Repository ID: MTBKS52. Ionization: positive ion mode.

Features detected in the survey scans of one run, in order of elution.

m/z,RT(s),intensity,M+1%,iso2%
125.968,724,1.1e1,-,-
261.216,724,5.1e0,-,-
313.238,725,1.2e1,-,-
441.373,725,9.1e0,-,-
102.505,725,3.0e0,-,-
243.890,725,2.1e1,-,-
454.386,725,2.0e1,-,-
100.011,725,1.3e1,-,-
354.947,725,6.1e0,-,-
275.921,725,3.0e0,-,-
140.997,726,3.0e1,-,-
140.963,726,9.7e0,-,-
223.994,726,2.0e1,-,-
433.254,726,1.0e1,-,-
411.361,726,8.9e0,-,-
159.979,726,7.0e0,-,-
100.962,726,5.1e0,-,-
389.823,726,4.1e0,-,-
358.272,727,9.1e0,-,-
254.929,727,7.1e0,-,-
111.845,727,3.0e0,-,-
282.905,727,1.4e1,-,-
137.966,727,1.3e1,-,-
416.341,727,4.1e0,-,-
108.021,727,3.0e0,-,-
145.960,728,1.7e1,-,-
523.367,728,1.5e1,-,-
489.337,728,1.5e1,-,-
528.415,728,1.6e1,-,-
108.971,728,5.8e0,-,-
176.973,728,2.0e0,-,-
445.310,729,2.3e1,-,-
102.126,729,7.1e0,-,-
111.634,729,6.1e0,-,-
371.285,729,2.2e1,-,-
165.984,729,1.6e1,-,-
241.887,730,3.4e1,-,-
165.993,730,2.2e1,-,-
423.343,730,1.3e1,-,-
274.862,730,1.3e1,-,-
109.520,730,6.1e0,-,-
100.957,730,6.1e0,-,-
109.019,730,4.1e0,-,-
336.277,731,1.3e1,-,-
144.988,731,1.1e1,-,-
110.523,731,1.1e1,-,-
291.247,731,9.1e0,-,-
155.969,731,4.6e0,-,-
140.957,732,1.6e1,-,-
151.976,732,8.5e0,-,-
167.989,732,4.6e0,-,-
108.955,732,3.0e0,-,-
497.345,732,3.0e1,-,-
115.964,732,2.5e1,-,-
130.971,732,2.0e1,-,-
169.982,732,1.2e1,-,-
277.184,733,1.3e1,-,-
158.001,733,1.1e1,-,-
109.517,733,6.1e0,-,-
188.975,733,4.1e0,-,-
570.702,733,2.0e0,-,-
349.301,733,1.5e1,-,-
102.092,733,7.8e0,-,-
345.867,733,2.0e0,-,-
579.308,734,1.5e1,-,-
180.001,734,5.1e0,-,-
102.010,734,3.0e0,-,-
140.999,735,2.9e1,-,-
128.955,735,2.6e1,-,-
415.312,735,1.8e1,-,-
125.970,735,1.0e1,-,-
114.968,735,5.1e0,-,-
112.606,735,4.1e0,-,-
143.077,735,2.0e0,-,-
393.323,735,1.2e1,-,-
101.961,735,3.0e0,-,-
303.892,736,8.1e0,-,-
151.986,736,7.1e0,-,-
480.313,736,5.1e0,-,-
153.982,736,1.6e1,-,-
117.965,736,1.3e1,-,-
172.003,736,1.0e1,-,-
100.960,736,7.2e0,-,-
127.968,736,7.1e0,-,-
110.932,736,3.0e0,-,-
295.910,736,3.0e0,-,-
276.636,737,2.0e0,-,-
223.991,737,2.5e1,-,-
108.963,737,9.1e0,-,-
101.015,737,7.1e0,-,-
182.200,737,6.1e0,-,-
100.014,738,1.8e1,-,-
137.968,738,1.1e1,-,-
305.261,738,8.1e0,-,-
111.983,739,1.5e1,-,-
117.961,739,1.4e1,-,-
200.997,739,8.1e0,-,-
239.896,739,7.6e0,-,-
155.979,739,6.4e0,-,-
108.021,739,3.0e0,-,-
438.360,739,2.0e0,-,-
147.961,739,5.1e0,-,-
130.011,739,3.0e0,-,-
256.923,740,1.0e1,-,-
124.955,740,8.5e0,-,-
114.017,740,7.1e0,-,-
334.901,740,3.0e0,-,-
140.995,741,2.9e1,-,-
556.446,741,8.1e0,-,-
109.518,742,6.4e0,-,-
100.354,742,2.0e0,-,-
384.303,742,2.0e0,-,-
142.993,742,1.6e1,-,-
117.965,742,1.1e1,-,-
432.811,742,2.0e0,-,-
149.986,743,7.1e0,-,-
101.974,743,5.1e0,-,-
429.317,743,2.0e0,-,-
183.982,743,1.0e1,-,-
100.963,743,7.0e0,-,-
153.988,744,1.5e1,-,-
270.886,744,4.1e0,-,-
273.907,744,3.0e0,-,-
284.915,744,1.2e1,-,-
433.226,744,6.1e0,-,-
101.506,745,8.1e0,-,-
103.960,745,6.1e0,-,-
251.912,745,2.0e0,-,-
156.989,745,1.6e1,-,-
109.018,745,4.1e0,-,-
605.427,745,3.0e0,-,-
119.956,746,4.1e0,-,-
145.957,746,2.0e1,-,-
130.964,746,1.9e1,-,-
101.068,746,1.4e1,-,-
196.001,746,1.2e1,-,-
112.086,746,3.0e0,-,-
125.970,747,1.6e1,-,-
114.011,747,8.1e0,-,-
128.951,747,2.3e1,-,-
512.418,747,1.6e1,-,-
205.190,747,4.1e0,-,-
116.965,747,2.0e0,-,-
113.017,748,2.8e1,-,-
110.970,748,9.1e0,-,-
176.966,748,4.1e0,-,-
115.966,749,2.9e1,-,-
125.966,749,1.2e1,-,-
101.509,749,1.1e1,-,-
468.396,749,1.0e1,-,-
101.012,749,7.1e0,-,-
117.963,750,1.6e1,-,-
245.880,750,1.1e1,-,-
213.888,750,6.1e0,-,-
140.995,750,2.7e1,-,-
111.703,750,5.1e0,-,-
467.824,750,2.0e0,-,-
112.521,751,2.0e1,-,-
282.927,751,1.0e1,-,-
518.381,751,3.0e0,-,-
114.975,751,7.5e0,-,-
205.088,751,6.1e0,-,-
108.028,751,6.1e0,-,-
130.008,751,4.1e0,-,-
110.521,752,1.2e1,-,-
243.886,752,2.5e1,-,-
140.957,752,2.0e1,-,-
108.962,752,7.1e0,-,-
154.975,753,3.3e1,-,-
128.957,753,2.5e1,-,-
113.090,753,4.1e0,-,-
600.449,753,3.0e0,-,-
195.991,753,9.1e0,-,-
109.019,753,5.1e0,-,-
272.891,753,4.1e0,-,-
101.007,754,9.1e0,-,-
101.070,755,1.1e1,-,-
109.520,755,5.8e0,-,-
169.977,756,1.0e1,-,-
146.983,756,5.1e0,-,-
430.334,756,4.5e0,-,-
102.010,756,2.3e0,-,-
112.099,756,4.1e0,-,-
217.880,756,3.0e0,-,-
155.973,758,6.1e0,-,-
176.961,758,4.1e0,-,-
145.958,758,2.4e1,-,-
124.959,758,1.6e1,-,-
178.991,759,9.4e0,-,-
101.511,759,8.1e0,-,-
147.972,759,5.1e0,-,-
337.278,760,3.1e1,-,-
172.977,760,3.0e0,-,-
119.958,760,3.0e0,-,-
223.994,760,2.9e1,-,-
137.965,760,1.8e1,-,-
286.903,760,8.1e0,-,-
407.343,761,1.0e1,-,-
495.393,761,8.1e0,-,-
110.520,762,1.0e1,-,-
109.962,762,3.0e0,-,-
101.068,762,1.1e1,-,-
159.974,762,1.1e1,-,-
144.990,762,1.0e1,-,-
109.023,762,3.0e0,-,-
259.889,763,6.1e0,-,-
142.957,763,6.1e0,-,-
172.977,763,3.0e0,-,-
128.954,764,2.2e1,-,-
102.089,764,6.1e0,-,-
111.721,764,2.0e0,-,-
115.969,764,2.9e1,-,-
165.989,764,2.8e1,-,-
100.012,764,1.7e1,-,-
101.075,764,1.5e1,-,-
112.520,765,3.4e1,-,-
153.988,765,8.1e0,-,-
140.998,765,3.4e1,-,-
140.957,765,2.4e1,-,-
102.128,765,1.0e1,-,-
146.984,765,7.0e0,-,-
101.509,766,9.1e0,-,-
101.007,766,9.0e0,-,-
102.039,766,4.1e0,-,-
243.891,766,2.9e1,-,-
282.907,766,1.4e1,-,-
158.005,766,1.2e1,-,-
100.958,766,6.1e0,-,-
130.002,766,4.1e0,-,-
114.974,767,9.1e0,-,-
142.995,767,1.7e1,-,-
155.965,767,1.1e1,-,-
195.993,767,9.1e0,-,-
113.513,767,5.1e0,-,-
156.960,767,4.9e0,-,-
419.256,767,3.0e0,-,-
260.899,767,3.0e0,-,-
242.891,768,9.1e0,-,-
498.742,768,2.0e0,-,-
140.993,768,3.6e1,-,-
114.018,768,8.1e0,-,-
482.397,769,4.1e0,-,-
112.234,769,2.0e0,-,-
130.968,769,1.3e1,-,-
337.275,770,3.6e1,-,-
314.920,770,2.0e0,-,-
108.519,770,4.1e0,-,-
127.956,770,3.0e0,-,-
108.028,771,5.1e0,-,-
111.650,771,2.0e0,-,-
145.962,771,1.9e1,-,-
117.963,771,1.3e1,-,-
335.262,771,1.1e1,-,-
161.970,771,1.0e1,-,-
193.010,771,5.1e0,-,-
767.549,771,5.1e0,-,-
509.306,772,1.6e1,-,-
163.993,772,1.0e1,-,-
254.907,772,9.1e0,-,-
110.524,772,7.1e0,-,-
101.509,772,1.2e1,-,-
153.959,772,1.1e1,-,-
409.359,772,2.0e0,-,-
223.989,773,3.3e1,-,-
125.970,773,1.3e1,-,-
112.964,773,1.2e1,-,-
273.884,773,4.1e0,-,-
165.989,773,2.8e1,-,-
154.969,773,2.7e1,-,-
111.650,773,2.0e0,-,-
628.652,773,2.0e0,-,-
313.903,774,7.6e0,-,-
130.973,774,1.7e1,-,-
108.524,774,4.1e0,-,-
429.321,775,2.2e1,-,-
102.128,775,6.1e0,-,-
112.518,775,3.0e1,17,-
138.974,775,8.6e0,-,-
101.068,775,8.4e0,-,-
147.970,775,5.2e0,-,-
679.483,775,3.0e0,-,-
117.968,776,9.1e0,-,-
103.961,776,5.1e0,-,-
243.893,777,3.3e1,-,-
178.994,777,8.1e0,-,-
102.094,777,8.1e0,-,-
422.797,777,4.1e0,-,-
640.183,777,2.0e0,-,-
102.513,777,5.1e0,-,-
100.012,778,2.1e1,-,-
142.955,778,5.3e0,-,-
164.984,778,2.0e0,-,-
113.016,778,3.3e1,-,-
115.965,778,2.9e1,-,-
246.868,778,3.6e0,-,-
111.785,778,3.0e0,-,-
140.953,779,2.4e1,-,-
101.073,779,1.7e1,-,-
109.020,779,3.0e0,-,-
108.962,779,8.1e0,-,-
340.380,779,4.1e0,-,-
293.900,779,3.0e0,-,-
1901.713,779,2.0e0,-,-
128.951,780,1.8e1,-,-
385.288,780,1.5e1,-,-
101.508,780,1.3e1,-,-
163.990,780,1.3e1,-,-
130.969,781,1.5e1,-,-
125.963,781,1.0e1,-,-
111.974,781,7.0e0,-,-
186.987,781,3.2e1,-,-
114.022,781,9.1e0,-,-
102.128,781,5.1e0,-,-
337.277,782,3.4e1,-,-
223.990,782,3.0e1,-,-
110.521,782,7.1e0,-,-
101.965,782,5.1e0,-,-
391.278,782,4.1e0,-,-
169.982,782,9.1e0,-,-
549.423,782,3.0e0,-,-
350.323,783,5.1e0,-,-
223.995,783,3.3e1,-,-
145.958,783,2.5e1,-,-
138.987,783,1.4e1,-,-
510.305,783,7.1e0,-,-
509.280,783,6.3e0,-,-
109.028,783,5.1e0,-,-
109.521,783,5.1e0,-,-
114.018,784,8.8e0,-,-
363.319,784,7.1e0,-,-
293.877,784,2.0e0,-,-
115.965,784,2.5e1,-,-
155.969,784,9.1e0,-,-
100.959,784,8.2e0,-,-
114.503,784,3.0e0,-,-
148.967,785,3.0e0,-,-
463.251,785,2.0e0,-,-
101.013,785,8.1e0,-,-
195.995,786,1.5e1,-,-
129.955,786,2.0e0,-,-
158.964,786,3.8e1,-,-
100.013,786,1.9e1,-,-
142.993,786,1.9e1,-,-
245.886,787,1.8e1,-,-
108.018,787,3.0e0,-,-
109.524,788,4.1e0,-,-
477.723,788,3.0e0,-,-
112.966,789,1.3e1,-,-
531.388,789,1.1e1,-,-
108.961,789,7.1e0,-,-
202.018,789,2.0e0,-,-
101.011,789,1.0e1,-,-
590.411,789,5.1e0,-,-
145.965,790,1.7e1,-,-
295.894,790,9.1e0,-,-
100.963,790,8.9e0,-,-
102.134,790,5.9e0,-,-
128.955,790,1.3e1,-,-
163.992,790,7.0e0,-,-
125.968,791,1.3e1,-,-
114.967,791,6.3e0,-,-
158.006,791,5.1e0,-,-
141.000,792,3.7e1,-,-
141.989,792,3.3e1,-,-
243.889,793,3.2e1,-,-
153.971,793,1.3e1,-,-
112.957,793,7.1e0,-,-
113.515,793,5.1e0,-,-
337.276,793,2.2e1,-,-
270.098,793,1.5e1,-,-
102.088,793,6.1e0,-,-
112.520,794,3.7e1,-,-
224.989,794,1.0e1,-,-
110.524,794,7.1e0,-,-
167.991,794,6.1e0,-,-
117.962,795,1.1e1,-,-
491.283,795,1.4e1,-,-
137.970,795,1.4e1,-,-
113.017,796,3.4e1,-,-
102.095,796,7.1e0,-,-
101.074,796,1.9e1,-,-
125.970,796,1.2e1,-,-
101.009,796,1.0e1,-,-
531.399,796,9.1e0,-,-
291.630,796,7.1e0,-,-
447.260,797,3.5e1,-,-
142.987,797,1.6e1,-,-
286.912,797,9.2e0,-,-
300.985,797,9.1e0,-,-
141.992,798,3.0e1,-,-
140.962,798,2.3e1,-,-
536.198,798,2.1e1,-,-
124.961,798,7.4e0,-,-
448.269,798,7.1e0,-,-
304.979,798,7.1e0,-,-
159.967,798,5.6e0,-,-
149.030,798,5.1e0,-,-
223.991,798,3.6e1,-,-
483.284,798,2.5e1,-,-
491.290,798,1.1e1,-,-
